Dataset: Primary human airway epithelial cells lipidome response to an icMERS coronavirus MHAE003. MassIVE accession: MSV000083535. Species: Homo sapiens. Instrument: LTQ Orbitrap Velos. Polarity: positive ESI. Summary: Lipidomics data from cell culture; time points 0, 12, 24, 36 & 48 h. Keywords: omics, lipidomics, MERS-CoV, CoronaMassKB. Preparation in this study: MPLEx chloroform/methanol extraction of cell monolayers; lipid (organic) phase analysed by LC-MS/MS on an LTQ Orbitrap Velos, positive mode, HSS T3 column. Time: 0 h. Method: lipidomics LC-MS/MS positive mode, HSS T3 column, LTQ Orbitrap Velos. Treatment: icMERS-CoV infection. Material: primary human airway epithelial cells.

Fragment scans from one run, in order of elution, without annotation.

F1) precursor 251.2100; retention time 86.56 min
98.1244, 6; 124.1087, 12; 139.1584, 16; 153.1765, 11; 154.1655, 100; 154.9978, 7; 179.2250, 19; 191.2322, 16; 193.2442, 10; 194.2202, 25; 195.0755, 5; 209.2520, 9; 215.2699, 8; 233.1964, 48; 234.1798, 21

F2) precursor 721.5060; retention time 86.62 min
184.1776, 51; 575.8344, 17; 580.7159, 22; 595.6021, 51; 597.7471, 25; 623.7889, 16; 636.2484, 18; 637.2525, 18; 660.9297, 20; 661.7257, 32; 663.5975, 14; 676.9430, 14; 677.7118, 20; 678.5673, 14; 685.8167, 18; 703.0360, 25; 703.9019, 100; 704.8987, 38

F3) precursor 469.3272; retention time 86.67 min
213.2079, 15; 330.1247, 10; 338.4118, 5; 352.1050, 5; 366.4237, 4; 384.2661, 14; 385.3809, 32; 387.3605, 26; 397.6644, 5; 409.4669, 29; 412.3873, 10; 423.4236, 6; 425.9094, 5; 432.8907, 6; 433.5221, 13; 451.5543, 100; 453.2655, 4; 461.0743, 17

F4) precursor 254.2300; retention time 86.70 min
135.8500, 5; 138.1723, 100; 139.1732, 52; 152.1740, 56; 155.1837, 17; 183.0233, 11; 192.9171, 9; 198.1085, 8; 211.1977, 5

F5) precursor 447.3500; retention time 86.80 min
99.1335, 16; 141.1592, 85; 149.1344, 6; 235.2164, 10; 287.8359, 4; 289.2226, 100; 307.2400, 36; 362.1497, 6; 363.1671, 5; 387.4304, 8; 389.3719, 7; 429.5085, 34; 430.4956, 12; 431.2799, 38

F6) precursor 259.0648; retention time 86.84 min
156.2025, 11; 162.1512, 75; 183.7994, 10; 185.1875, 100; 200.1935, 23; 203.2396, 10; 213.2368, 6; 216.2364, 6; 217.0941, 19; 217.8479, 7; 222.2699, 6; 231.2660, 21

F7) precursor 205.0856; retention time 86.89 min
111.9827, 8; 113.0123, 4; 121.0747, 15; 140.8842, 5; 149.1530, 100; 149.9525, 7; 163.0840, 90; 164.0368, 20; 169.1588, 21; 176.2059, 11

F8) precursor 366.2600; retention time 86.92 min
109.1011, 43; 128.9712, 22; 149.1342, 21; 154.1199, 100; 192.9962, 21; 212.7498, 20; 256.7826, 20; 259.7688, 21; 263.1454, 23; 280.2915, 21; 348.2195, 30

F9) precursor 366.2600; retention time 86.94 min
171.2163, 5; 179.2044, 7; 234.2184, 6; 247.2735, 4; 275.3301, 4; 281.3477, 8; 282.3472, 6; 291.1061, 7; 303.2426, 4; 306.2412, 27; 307.2672, 13; 319.3216, 5; 320.3316, 8; 322.3167, 7; 324.2740, 8; 348.4019, 100; 349.3463, 33; 349.9814, 5

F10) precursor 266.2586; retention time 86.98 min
112.0751, 14; 113.1543, 29; 124.1161, 10; 141.9712, 7; 150.1228, 5; 152.1844, 94; 153.1591, 27; 155.1075, 12; 181.1065, 39; 191.1324, 5; 204.0628, 9; 206.0426, 26; 206.8012, 9; 231.1747, 10; 248.3040, 100; 249.2429, 45

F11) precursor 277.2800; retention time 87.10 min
95.0077, 7; 108.1175, 9; 138.1758, 13; 140.1352, 7; 149.1970, 26; 164.1766, 9; 165.1918, 19; 169.2137, 9; 192.0133, 7; 199.2187, 16; 200.9559, 20; 203.2403, 31; 205.1964, 20; 217.2267, 69; 219.1907, 42; 241.0504, 15; 249.2904, 32; 260.2660, 100

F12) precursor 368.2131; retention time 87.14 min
132.1624, 100; 350.4246, 12; 351.4164, 6

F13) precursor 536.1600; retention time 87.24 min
281.1279, 21; 503.2475, 37; 517.7842, 6; 519.2430, 100

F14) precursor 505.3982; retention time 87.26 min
283.2191, 14; 359.2292, 16; 388.3203, 14; 391.4347, 18; 417.4109, 19; 420.4483, 23; 421.1697, 25; 431.3816, 13; 444.3947, 14; 445.3841, 100; 446.1897, 28; 447.5078, 73; 448.8930, 17; 461.3188, 25; 463.1279, 19; 469.5637, 23; 488.5811, 22; 496.9984, 38

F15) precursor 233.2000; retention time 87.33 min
53.8922, 4; 115.1531, 9; 125.1484, 5; 148.0586, 6; 163.2029, 11; 173.1424, 87; 174.1360, 28; 197.1731, 4; 205.1461, 16; 215.2347, 100; 216.2447, 55

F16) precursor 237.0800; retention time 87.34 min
116.9679, 36; 195.0359, 100; 237.0829, 12

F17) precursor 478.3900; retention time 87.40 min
102.1273, 8; 109.1013, 4; 263.8997, 4; 304.9043, 15; 322.9138, 30; 360.8388, 28; 394.8459, 5; 418.8569, 6; 419.8519, 100

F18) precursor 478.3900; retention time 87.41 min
267.1352, 10; 347.2786, 8; 358.3260, 8; 359.3533, 10; 393.2629, 50; 394.2460, 13; 396.6863, 8; 405.4391, 8; 418.5046, 39; 419.3764, 29; 420.3800, 23; 421.4518, 19; 434.4614, 15; 443.3539, 12; 459.7831, 23; 460.5579, 100; 461.4524, 46; 469.8119, 14

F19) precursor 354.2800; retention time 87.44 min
103.0753, 100; 118.1226, 25; 119.0702, 5; 163.1326, 5

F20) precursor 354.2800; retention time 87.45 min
103.1106, 100; 175.1745, 65; 336.4077, 10; 337.3173, 32

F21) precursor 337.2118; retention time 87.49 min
123.0982, 4; 151.1415, 7; 155.1481, 5; 161.0934, 6; 179.1805, 17; 196.2336, 5; 227.2849, 4; 251.2637, 4; 252.2975, 7; 279.3494, 24; 293.3633, 16; 295.3399, 8; 296.2450, 5; 308.7120, 8; 319.3593, 100; 320.2986, 36

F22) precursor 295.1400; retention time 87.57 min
140.1373, 100; 141.1132, 42; 165.1614, 7; 168.1561, 7; 179.2053, 23; 193.1065, 8; 194.0983, 23; 197.2542, 25; 220.2756, 57; 221.2212, 9; 239.1330, 26; 239.8456, 6; 249.0569, 12; 253.2982, 13; 260.9576, 7; 267.2909, 16; 279.2422, 8

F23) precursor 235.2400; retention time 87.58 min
112.1138, 15; 153.1746, 41; 175.1310, 35; 176.0611, 6; 177.1825, 11; 193.1414, 100; 217.2509, 81

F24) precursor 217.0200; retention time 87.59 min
98.9755, 1; 111.0438, 1; 112.0754, 1; 114.0914, 1; 143.0691, 1; 155.0702, 5; 156.1015, 1; 157.0962, 1; 157.9346, 3; 158.0123, 2; 158.9475, 6; 173.0807, 4; 174.1482, 1; 174.9716, 1; 175.1113, 1; 175.9843, 1; 198.1842, 1; 217.0178, 100

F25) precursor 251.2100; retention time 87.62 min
139.1743, 13; 153.1460, 9; 154.1444, 100; 154.8405, 10; 180.1815, 8; 181.2231, 5; 191.2046, 17; 193.2035, 11; 194.2195, 26; 195.1552, 6; 209.1894, 5; 233.2677, 42; 234.2483, 24

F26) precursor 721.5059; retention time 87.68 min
184.1217, 36; 575.8659, 16; 578.6690, 15; 579.6597, 17; 595.5278, 35; 597.8776, 28; 623.7774, 15; 636.4719, 27; 639.2418, 15; 660.4844, 21; 661.4393, 68; 662.9005, 29; 677.5052, 18; 678.5608, 17; 686.0118, 21; 702.9836, 64; 703.8386, 100; 704.8230, 36

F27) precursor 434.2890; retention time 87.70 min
290.3416, 13; 294.3213, 15; 316.3554, 8; 321.0847, 29; 322.1468, 18; 323.1892, 52; 324.1039, 9; 325.0756, 17; 335.3190, 31; 349.2956, 28; 370.9015, 10; 374.3340, 21; 375.2833, 14; 376.2908, 34; 377.3546, 12; 390.3955, 13; 416.4171, 100; 417.3994, 69

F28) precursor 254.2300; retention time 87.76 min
113.0907, 10; 139.1250, 100; 140.0930, 57; 141.1740, 29; 154.1654, 51; 157.2043, 18; 165.2080, 5; 169.1034, 15; 193.2273, 8; 238.0172, 17

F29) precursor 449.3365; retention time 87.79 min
106.9159, 97; 271.9237, 91; 389.9691, 100; 434.8215, 94

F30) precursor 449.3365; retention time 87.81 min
267.0624, 6; 305.8414, 5; 309.3342, 6; 333.1971, 6; 335.3230, 9; 346.7598, 5; 349.3417, 8; 364.2333, 5; 366.6718, 5; 386.4244, 9; 389.3674, 35; 390.3533, 8; 391.2920, 15; 392.4515, 8; 405.4087, 18; 406.3251, 7; 407.4433, 8; 431.4815, 100

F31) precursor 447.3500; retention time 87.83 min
120.1492, 5; 121.0684, 5; 123.0587, 4; 127.1474, 6; 149.0231, 100; 152.9370, 5; 167.0300, 6; 167.0596, 5; 168.9894, 10; 180.1736, 5; 235.1420, 14; 245.9306, 6; 246.2964, 5; 330.2768, 6; 343.0194, 7; 349.3126, 5; 360.0261, 6; 361.0264, 18

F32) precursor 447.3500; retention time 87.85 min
141.0633, 67; 149.1380, 6; 235.2614, 8; 288.1008, 5; 289.2445, 100; 307.3215, 31; 387.3686, 14; 389.2858, 7; 429.4892, 25; 430.4804, 16; 431.2883, 35

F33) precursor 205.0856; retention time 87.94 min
134.8750, 7; 145.0396, 11; 147.1512, 11; 149.1113, 100; 163.0730, 94; 163.9000, 31; 186.1126, 10; 188.9330, 8; 194.9570, 5

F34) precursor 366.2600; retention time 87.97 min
102.0975, 20; 106.9210, 30; 154.1200, 100; 163.9290, 26; 169.1478, 18; 195.1940, 20; 209.7676, 25; 239.9890, 19; 263.0143, 20; 272.7188, 18; 281.1169, 41; 342.3235, 23

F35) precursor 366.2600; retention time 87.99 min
142.1442, 14; 220.2453, 8; 264.3047, 9; 281.3265, 15; 282.1404, 8; 294.3308, 18; 304.7847, 13; 306.3390, 41; 308.2262, 19; 309.2578, 21; 311.3679, 8; 320.3867, 16; 324.3312, 17; 330.3539, 18; 331.3500, 18; 333.9352, 11; 348.4307, 100; 349.4166, 72

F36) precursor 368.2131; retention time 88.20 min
132.1697, 100; 351.4273, 7

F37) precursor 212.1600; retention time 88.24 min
83.9318, 6; 112.9934, 15; 127.1171, 7; 138.0188, 9; 139.1039, 23; 140.1587, 57; 152.0395, 44; 153.1688, 44; 154.1585, 100; 155.1502, 80; 170.1324, 14; 180.1983, 22; 194.1814, 48; 195.1567, 26

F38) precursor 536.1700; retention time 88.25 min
149.0448, 38; 167.0553, 13; 221.0842, 9; 223.0634, 9; 239.0947, 5; 281.0510, 52; 299.0616, 100; 320.9192, 7; 341.0173, 6; 344.9759, 9; 359.0284, 15; 415.0363, 55; 417.8569, 19; 451.8629, 5; 476.8700, 47; 503.1074, 12

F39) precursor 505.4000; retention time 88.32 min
281.2486, 7; 282.2852, 9; 343.3060, 7; 399.3173, 6; 417.2118, 8; 420.2548, 17; 421.3950, 6; 443.5291, 8; 445.3635, 20; 447.4687, 26; 459.5304, 6; 461.4496, 6; 462.4200, 7; 463.3552, 10; 487.5362, 100; 488.5483, 27; 489.4431, 8; 497.0561, 41

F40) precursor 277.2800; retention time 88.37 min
132.1773, 100; 158.9788, 5; 178.1907, 4; 180.1804, 10; 192.1916, 5; 199.2110, 5; 203.1250, 16; 219.1695, 16; 220.2550, 20; 221.2492, 11; 241.2456, 7; 259.2693, 53; 260.2183, 24

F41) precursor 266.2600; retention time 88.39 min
123.1393, 4; 129.0665, 5; 139.0314, 7; 140.1640, 74; 165.2016, 9; 169.1024, 39; 183.2256, 7; 207.2453, 16; 222.2285, 13; 231.2635, 4; 236.2410, 7; 238.2399, 12; 239.2704, 6; 248.2983, 100

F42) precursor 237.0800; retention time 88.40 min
116.9679, 36; 134.9784, 4; 195.0359, 100; 237.0829, 12

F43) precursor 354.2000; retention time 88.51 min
103.1017, 100; 118.1495, 39; 175.1258, 63; 335.3804, 5; 337.3451, 29

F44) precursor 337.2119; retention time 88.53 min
137.1074, 12; 163.2017, 12; 181.1024, 20; 185.1546, 9; 217.1241, 15; 221.2541, 14; 225.1940, 19; 252.1397, 32; 253.2615, 31; 277.3103, 93; 278.2609, 11; 279.2501, 98; 295.3463, 45; 301.3541, 24; 303.1218, 10; 306.3174, 9; 320.2642, 100; 327.7361, 10

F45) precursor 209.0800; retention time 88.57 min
149.0847, 60; 149.8391, 8; 152.1851, 22; 152.9494, 5; 167.0597, 44; 191.1755, 100

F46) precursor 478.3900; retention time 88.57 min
304.9036, 13; 322.9147, 32; 360.8384, 29; 418.8558, 9; 419.8523, 100; 478.3874, 6

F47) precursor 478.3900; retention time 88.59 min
357.2971, 8; 389.4466, 7; 393.3392, 26; 394.1105, 10; 417.6931, 7; 418.5153, 21; 419.2609, 22; 420.4924, 17; 421.4318, 15; 433.7052, 8; 434.6510, 8; 435.4977, 6; 436.4986, 9; 442.3882, 9; 443.5237, 11; 460.3453, 100; 461.4359, 63; 469.8868, 9

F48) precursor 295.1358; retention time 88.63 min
122.9799, 5; 182.2341, 12; 209.2336, 6; 211.2380, 6; 220.2813, 11; 223.2140, 7; 235.1118, 12; 236.1412, 13; 277.3191, 100; 278.3309, 48

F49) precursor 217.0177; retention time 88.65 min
143.1839, 7; 157.1719, 100; 158.0202, 24; 159.0116, 16; 174.0135, 5; 175.1965, 15; 176.1190, 19; 180.1534, 4; 182.1125, 5; 199.2491, 42

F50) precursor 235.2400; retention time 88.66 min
122.0911, 7; 137.1630, 6; 150.0688, 4; 174.1802, 23; 193.1312, 100; 207.1650, 10; 218.2432, 29

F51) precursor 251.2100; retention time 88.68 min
112.0991, 5; 132.1188, 21; 149.1915, 9; 151.1565, 11; 163.1951, 8; 181.1524, 9; 205.2184, 7; 206.1884, 10; 234.2893, 100; 235.2737, 7

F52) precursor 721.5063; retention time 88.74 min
184.1871, 57; 559.6232, 19; 574.6601, 14; 580.9047, 15; 593.6442, 12; 595.6653, 15; 597.7576, 29; 623.7584, 15; 633.7493, 14; 636.5371, 28; 660.7988, 13; 661.8993, 44; 663.0951, 12; 676.6948, 13; 677.6938, 24; 702.8574, 40; 703.8141, 100; 704.8196, 41

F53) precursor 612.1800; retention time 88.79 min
149.0446, 15; 167.0552, 6; 221.0838, 24; 223.0797, 7; 239.0950, 13; 241.0910, 6; 281.0507, 6; 285.0089, 11; 287.0058, 9; 299.0616, 13; 300.0625, 8; 301.0590, 12; 355.0694, 63; 356.0697, 39; 357.0670, 100; 402.9813, 8; 417.0348, 11; 420.9924, 6

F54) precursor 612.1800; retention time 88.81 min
221.2712, 4; 282.3516, 4; 283.3099, 5; 355.2246, 56; 356.1971, 36; 357.2292, 100; 527.1663, 7; 579.2426, 10; 593.8484, 10; 594.6095, 8; 595.5502, 12

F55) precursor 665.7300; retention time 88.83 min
338.3768, 1; 352.3934, 19; 353.3967, 5; 356.3888, 2; 646.7220, 8; 647.7260, 6; 665.7363, 100

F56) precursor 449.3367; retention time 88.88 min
290.2574, 5; 364.3101, 7; 365.1857, 6; 389.3726, 17; 390.3161, 10; 391.3278, 16; 393.3471, 6; 405.4500, 6; 407.6665, 7; 431.4638, 100; 432.4903, 19; 433.2925, 9; 440.7138, 11

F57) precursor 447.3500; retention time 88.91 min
123.9797, 8; 149.0233, 100; 149.1883, 6; 167.0307, 7; 175.9346, 6; 195.0315, 8; 229.7831, 6; 235.1411, 14; 249.9177, 7; 261.3280, 7; 265.2572, 8; 361.0269, 22

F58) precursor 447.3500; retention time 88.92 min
141.1439, 61; 149.1222, 7; 235.2356, 6; 289.1695, 100; 307.2893, 33; 362.1808, 4; 389.3562, 7; 429.4586, 22; 430.3357, 9; 431.2362, 32

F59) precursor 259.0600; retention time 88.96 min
129.0908, 12; 143.1625, 15; 144.0637, 11; 147.1615, 10; 175.1087, 21; 183.8856, 8; 185.1207, 84; 186.1522, 7; 187.2328, 9; 199.1588, 100; 200.1603, 18; 201.1704, 17; 211.2530, 7; 213.2212, 10; 215.1558, 8; 217.1712, 53; 222.7969, 7; 242.2561, 29

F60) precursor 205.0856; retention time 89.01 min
59.0442, 6; 105.0472, 10; 105.9530, 4; 132.1737, 14; 135.1801, 26; 147.0568, 39; 149.0659, 100; 149.8717, 58; 161.9690, 20; 164.1006, 16; 167.1384, 9; 187.2146, 90; 188.0054, 66; 195.0628, 13; 201.0126, 6
